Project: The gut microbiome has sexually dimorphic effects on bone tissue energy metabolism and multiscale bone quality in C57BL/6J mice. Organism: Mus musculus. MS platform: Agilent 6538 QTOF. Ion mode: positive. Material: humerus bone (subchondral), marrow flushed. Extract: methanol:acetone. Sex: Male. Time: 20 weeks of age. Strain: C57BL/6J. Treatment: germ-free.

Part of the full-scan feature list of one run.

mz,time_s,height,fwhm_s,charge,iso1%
204.053,5,5.8e2,3,-,-
367.030,6,5.8e2,4,-,-
447.894,6,5.5e2,3,-,-
162.996,11,8.6e3,5,-,-
137.110,11,8.0e3,42,-,-
430.908,11,7.3e3,39,-,-
162.047,11,6.7e3,40,-,-
214.136,11,6.2e3,40,-,-
122.141,11,5.7e3,40,-,-
498.891,11,4.9e3,11,-,-
270.975,11,4.1e3,36,-,-
255.054,11,3.8e3,39,-,-
164.139,11,3.3e3,40,-,-
838.824,11,2.9e3,28,-,-
103.998,11,2.2e3,40,-,-
906.817,11,1.9e3,39,-,-
203.026,11,1.5e3,5,-,-
974.801,11,1.4e3,31,-,-
226.152,12,7.2e3,40,-,-
121.086,12,6.6e3,40,-,-
566.880,12,4.8e3,34,-,-
135.102,12,2.3e3,41,-,-
106.062,12,2.3e3,40,-,-
230.979,12,1.5e3,10,-,-
109.081,12,1.4e3,12,-,-
261.128,14,7.9e3,41,-,-
298.965,14,4.1e3,37,-,-
190.039,14,2.6e3,26,-,-
274.058,14,2.3e3,35,-,-
431.060,14,2.1e3,39,-,-
216.918,14,1.8e3,29,-,-
252.965,14,1.7e3,18,-,-
174.993,14,1.5e3,9,-,-
135.001,15,8.5e3,40,-,-
132.984,15,6.8e3,40,-,-
144.977,15,4.8e3,37,-,-
231.053,15,4.2e3,19,-,-
243.936,15,3.4e3,29,-,-
217.041,15,2.1e3,40,-,-
227.158,15,2.0e3,39,-,-
176.030,15,1.8e3,9,-,-
126.969,15,1.7e3,20,-,-
434.939,15,1.2e3,9,-,-
507.324,15,1.2e3,16,-,-
282.277,15,1.1e3,12,-,-
102.257,15,1.0e3,8,-,-
162.123,17,8.0e3,41,-,-
184.977,17,7.5e3,40,-,-
134.093,17,6.3e3,40,-,-
120.983,17,5.2e3,39,-,-
107.965,17,4.4e3,39,-,-
176.141,17,3.8e3,40,-,-
146.978,17,2.7e3,39,-,-
133.980,17,2.5e3,22,-,-
102.208,17,1.4e3,38,-,-
200.950,17,1.2e3,8,-,-
474.934,17,1.1e3,10,-,-
634.865,18,3.7e3,37,-,-
204.058,18,2.5e3,40,-,-
124.132,18,2.0e3,39,-,-
289.155,18,1.9e3,14,-,-
192.155,18,1.6e3,18,-,-
284.326,18,1.5e3,15,-,-
320.949,18,1.5e3,34,-,-
162.992,19,9.5e3,12,-,-
138.101,19,9.5e3,37,-,-
212.140,19,8.0e3,41,-,-
162.012,19,2.7e3,10,-,-
123.154,19,1.5e3,39,-,-
337.097,19,1.4e3,20,-,-
498.899,21,4.4e3,12,-,-
139.121,21,4.1e3,40,-,-
161.013,21,3.1e3,25,-,-
288.150,21,2.1e3,39,-,-
133.956,21,2.0e3,14,-,-
329.100,21,1.3e3,31,-,-
148.110,22,7.5e3,41,-,-
151.126,22,3.2e3,38,-,-
141.134,22,2.4e3,37,-,-
198.993,22,1.9e3,39,-,-
323.039,22,1.4e3,35,-,-
134.016,23,4.8e3,39,-,-
167.152,23,3.9e3,36,-,-
130.155,23,3.6e3,40,-,-
131.959,23,3.2e3,40,-,-
770.841,23,2.8e3,30,-,-
355.148,23,1.7e3,12,-,-
158.013,23,1.7e3,11,-,-
362.924,25,6.5e3,25,-,-
295.147,25,3.0e3,39,-,-
176.025,25,2.1e3,35,-,-
165.009,25,1.5e3,14,-,-
638.903,25,9.1e2,8,-,-
107.070,26,3.3e3,40,-,-
256.957,26,3.2e3,30,-,-
312.033,26,2.6e3,39,-,-
269.985,26,2.0e3,37,-,-
203.026,26,1.5e3,26,-,-
108.077,27,9.5e3,42,-,-
231.058,27,3.7e3,22,-,-
267.090,27,1.1e3,8,-,-
298.022,29,2.2e3,39,-,-
126.973,29,1.8e3,8,-,-
311.002,29,1.7e3,39,-,-
295.087,30,6.4e3,40,-,-
355.141,30,2.3e3,27,-,-
245.106,30,1.6e3,11,-,-
174.010,30,1.4e3,10,-,-
333.150,30,1.3e3,7,-,-
319.145,31,4.3e3,40,-,-
118.120,31,4.0e3,40,-,-
499.046,31,1.2e3,19,-,-
176.062,33,6.1e3,40,-,-
123.135,33,2.9e3,40,-,-
268.958,33,2.5e3,39,-,-
162.012,33,2.5e3,20,-,-
213.007,33,2.1e3,39,-,-
315.187,33,1.9e3,37,-,-
259.108,33,1.8e3,20,-,-
289.155,33,1.8e3,16,-,-
215.139,33,1.6e3,23,-,-
267.113,34,1.3e3,27,-,-
188.026,36,3.2e3,40,-,-
128.140,36,2.8e3,40,-,-
349.176,36,2.1e3,40,-,-
189.010,36,1.8e3,33,-,-
230.979,36,1.8e3,23,-,-
213.144,36,1.5e3,11,-,-
106.955,36,1.5e3,12,-,-
147.087,36,1.4e3,11,-,-
227.021,36,1.4e3,11,-,-
111.088,37,4.0e3,40,-,-
136.045,37,2.0e3,39,-,-
191.024,37,1.7e3,22,-,-
217.097,38,6.3e3,34,-,-
363.076,40,9.0e2,8,-,-
160.031,41,3.4e3,40,-,-
291.116,41,3.2e3,11,-,-
233.072,41,2.1e3,37,-,-
437.183,41,1.8e3,29,-,-
152.115,41,1.6e3,39,-,-
240.171,41,1.3e3,12,-,-
366.956,41,1.3e3,12,-,-
284.326,41,1.1e3,15,-,-
146.999,41,1.1e3,10,-,-
305.154,42,4.1e3,41,-,-
217.077,42,2.5e3,40,-,-
245.095,42,2.1e3,39,-,-
252.965,42,1.9e3,14,-,-
331.204,42,1.6e3,39,-,-
213.139,42,1.5e3,18,-,-
133.956,42,1.5e3,16,-,-
113.105,42,1.3e3,8,-,-
296.289,42,1.2e3,8,-,-
175.030,44,5.8e3,40,-,-
362.917,44,4.3e3,8,-,-
289.119,44,2.5e3,37,-,-
434.939,44,1.1e3,10,-,-
231.053,45,3.9e3,10,-,-
198.125,45,2.8e3,37,-,-
389.243,45,1.6e3,37,-,-
262.129,45,1.4e3,18,-,-
120.078,46,1.6e3,7,-,-
413.261,49,5.4e3,8,-,-
665.412,52,7.4e3,5,-,-
637.383,55,9.4e3,4,-,-
593.356,55,9.0e3,4,-,-
104.275,134,9.8e3,8,-,-
413.891,134,9.8e3,7,-,-
152.115,139,9.5e3,8,-,-
475.799,146,1.0e4,7,-,-
343.126,165,1.0e4,7,-,-
259.909,170,1.0e4,10,-,-
584.369,181,9.2e3,5,-,-
206.065,187,8.2e3,31,-,-
104.204,188,7.9e3,7,-,-
504.328,189,1.0e4,8,-,-
282.049,195,1.0e4,31,-,-
548.842,195,9.8e3,14,-,-
537.221,195,8.7e3,5,-,-
123.939,195,8.7e3,25,-,-
212.140,196,9.3e3,63,-,-
592.865,196,9.3e3,7,-,-
575.316,198,9.3e3,5,-,-
107.965,199,1.0e4,26,-,-
221.035,202,7.4e3,10,-,-
243.936,204,8.6e3,18,-,-
295.033,206,8.6e3,14,-,-
152.055,207,8.9e3,8,-,-
363.016,207,8.0e3,14,-,-
453.157,207,7.3e3,15,-,-
582.806,209,9.8e3,12,-,-
596.826,211,1.0e4,15,-,-
158.959,213,9.8e3,14,-,-
131.161,213,9.6e3,29,-,-
618.360,214,8.7e3,10,-,-
122.923,214,8.6e3,10,-,-
575.875,215,6.6e3,5,-,-
592.383,217,9.9e3,7,-,-
650.399,217,9.2e3,15,2,70
361.229,217,8.9e3,30,-,-
1105.693,217,5.9e3,5,-,-
175.150,218,8.9e3,27,-,-
642.415,218,7.2e3,7,-,-
609.304,219,9.4e3,8,-,-
620.350,219,8.6e3,14,-,-
107.070,219,6.1e3,10,-,-
1149.720,221,6.3e3,11,-,-
116.887,224,6.0e3,16,-,-
104.428,225,8.5e3,19,-,-
104.516,225,5.8e3,11,-,-
104.552,225,5.3e3,8,-,-
104.417,226,9.3e3,8,-,-
104.438,226,7.8e3,14,-,-
623.316,228,7.3e3,12,2,68
597.328,229,7.7e3,11,-,-
318.157,230,6.8e3,11,-,-
248.866,232,1.0e4,18,-,-
681.323,232,7.0e3,7,-,-
697.292,232,6.1e3,5,-,-
672.419,232,5.9e3,14,-,-
272.178,234,1.0e4,8,-,-
647.865,234,9.1e3,15,2,67
264.839,234,6.9e3,15,-,-
650.852,237,8.9e3,11,-,-
258.896,237,6.7e3,7,-,-
642.362,237,6.6e3,11,-,-
653.330,239,1.0e4,5,-,-
242.922,239,9.7e3,10,-,-
116.106,239,8.1e3,20,-,-
107.070,239,6.0e3,10,-,-
139.910,239,5.6e3,10,-,-
669.375,243,9.2e3,16,-,-
222.164,243,7.9e3,20,-,-
605.892,243,7.8e3,11,-,-
627.892,243,7.0e3,8,-,-
702.417,243,6.2e3,11,-,-
339.003,244,7.4e3,7,-,-
694.430,244,6.0e3,10,-,-
171.979,245,5.2e3,5,-,-
495.920,247,9.5e3,7,-,-
400.939,247,9.0e3,20,-,-
334.949,247,6.9e3,5,-,-
364.901,247,6.4e3,5,-,-
677.361,248,1.1e4,15,2,75
680.433,248,9.2e3,10,-,-
669.878,248,6.8e3,11,-,-
305.957,249,7.0e3,20,-,-
104.268,251,7.2e3,8,-,-
1253.743,251,6.6e3,10,-,-
697.356,254,6.3e3,5,-,-
672.356,255,9.7e3,8,2,80
627.901,255,8.7e3,11,2,68
631.383,255,8.4e3,10,-,-
242.922,255,8.3e3,14,-,-
1254.747,255,4.9e3,10,-,-
111.088,255,4.6e3,8,-,-
258.896,256,8.4e3,15,-,-
680.352,256,8.3e3,10,-,-
371.159,256,4.5e3,10,-,-
387.133,256,4.5e3,10,-,-
724.928,258,7.2e3,7,-,-
169.168,258,5.8e3,8,-,-
226.948,258,4.2e3,11,-,-
269.917,259,5.0e3,11,-,-
337.902,260,1.0e4,18,-,-
107.070,260,6.3e3,14,-,-
274.870,260,6.3e3,10,-,-
699.378,262,8.4e3,11,2,93
364.901,262,6.0e3,7,-,-
416.910,262,5.7e3,18,-,-
710.412,262,5.2e3,8,-,-
353.877,262,4.5e3,5,-,-
724.459,263,1.1e4,5,-,-
671.355,263,8.5e3,8,-,-
696.429,263,8.2e3,7,-,-
141.134,266,7.6e3,19,-,-
354.977,267,1.0e4,7,-,-
746.444,267,6.0e3,8,-,-
323.033,269,8.8e3,15,-,-
164.126,269,7.5e3,7,-,-
134.016,269,7.2e3,10,-,-
393.199,273,8.3e3,7,-,-
721.383,273,4.7e3,5,-,-
420.247,274,8.9e3,16,-,-
684.886,275,7.7e3,7,-,-
740.451,277,1.1e4,7,-,-
400.174,277,8.1e3,5,-,-
768.487,277,6.9e3,7,-,-
693.926,279,8.7e3,7,-,-
301.049,279,6.8e3,5,-,-
118.063,281,9.2e3,18,-,-
457.268,281,6.3e3,7,-,-
685.942,282,1.0e4,8,2,58
785.402,282,6.4e3,5,-,-
116.102,282,4.9e3,29,-,-
105.043,283,8.5e3,18,-,-
121.063,285,1.0e4,11,-,-
206.110,285,8.2e3,12,-,-
148.042,285,7.5e3,5,-,-
706.395,285,6.5e3,8,-,-
750.535,286,8.3e3,10,-,-
126.124,286,6.7e3,18,-,-
290.120,286,6.6e3,5,-,-
453.164,286,6.0e3,29,-,-
378.200,288,9.0e3,16,-,-
585.369,288,6.7e3,7,-,-
752.547,288,5.8e3,8,-,-
356.223,288,5.3e3,8,-,-
786.494,289,1.0e4,8,-,-
317.153,289,7.2e3,8,-,-
128.140,290,9.6e3,23,-,-
134.016,290,5.7e3,5,-,-
212.140,290,5.5e3,86,-,-
141.134,290,4.6e3,35,-,-
442.295,292,1.0e4,10,-,-
812.513,292,8.3e3,14,-,-
157.166,292,7.9e3,11,-,-
173.199,292,7.9e3,8,-,-
784.476,292,7.1e3,8,-,-
360.998,293,9.8e3,14,-,-
712.899,293,9.2e3,7,-,-
707.958,293,8.3e3,8,2,79
395.222,293,7.3e3,5,-,-
112.895,293,7.3e3,48,-,-
271.960,293,6.5e3,18,-,-
222.107,293,5.7e3,8,-,-
287.932,293,4.7e3,14,-,-
383.038,293,4.5e3,10,-,-
376.970,294,6.8e3,10,-,-
405.017,294,5.8e3,11,-,-
420.989,294,5.3e3,5,-,-
226.152,294,4.1e3,63,-,-
720.421,296,6.1e3,8,2,89
147.087,296,6.0e3,19,-,-
426.207,296,5.4e3,5,-,-
188.088,297,1.1e4,10,-,-
157.105,297,1.0e4,5,-,-
122.141,297,3.4e3,60,-,-
166.128,298,7.4e3,101,-,-
218.072,298,6.9e3,7,-,-
123.135,298,6.1e3,202,-,-
148.038,298,4.5e3,8,-,-
406.123,298,4.0e3,16,-,-
123.154,298,3.3e3,63,-,-
120.063,300,6.2e3,10,-,-
371.159,300,4.4e3,22,-,-
124.392,300,3.1e3,12,-,-
144.045,301,5.4e3,12,-,-
124.489,301,2.3e3,19,-,-
796.503,303,4.3e3,7,-,-
729.965,304,8.0e3,10,2,86
112.891,304,7.1e3,16,-,-
124.202,304,6.2e3,71,-,-
749.944,304,3.5e3,7,-,-
427.385,304,2.8e3,7,-,-
136.045,304,2.7e3,8,-,-
486.616,305,7.7e3,11,3,83
734.406,305,7.6e3,8,2,76
114.891,305,3.9e3,22,-,-
124.361,305,3.5e3,18,-,-
165.985,307,7.5e3,14,-,-
724.441,307,4.3e3,7,-,-
399.353,308,7.1e3,10,-,-
856.534,308,6.8e3,8,-,-
421.332,308,4.8e3,10,-,-
742.430,308,4.2e3,8,2,90
425.748,308,4.1e3,5,-,-
437.307,309,4.9e3,11,-,-
530.279,311,7.2e3,12,-,-
268.257,312,5.7e3,10,-,-
771.449,312,2.5e3,8,2,134
858.512,313,3.3e3,18,-,-
154.056,313,3.1e3,15,-,-
176.002,315,8.6e3,18,-,-
288.221,315,3.7e3,7,-,-
554.282,315,3.4e3,11,-,-
194.112,316,7.5e3,12,-,-
397.250,316,4.3e3,11,-,-
808.503,316,2.5e3,15,-,-
751.984,318,5.7e3,10,2,94
745.950,318,4.2e3,5,-,-
756.416,318,3.6e3,7,-,-
812.533,319,5.6e3,20,1,58
124.326,320,3.5e3,12,-,-
893.461,322,7.5e3,8,-,-
447.761,323,5.6e3,8,-,-
199.985,323,5.0e3,49,-,-
439.243,323,4.9e3,7,-,-
900.563,323,4.1e3,5,-,-
872.532,323,4.1e3,7,-,-
124.237,324,4.1e3,10,-,-
788.534,326,2.6e3,14,-,-
475.321,327,5.7e3,10,-,-
180.095,327,3.9e3,15,-,-
182.052,327,3.9e3,15,-,-
124.369,327,2.8e3,18,-,-
359.084,327,2.8e3,5,-,-
207.010,328,9.1e3,20,-,-
124.361,328,3.0e3,11,-,-
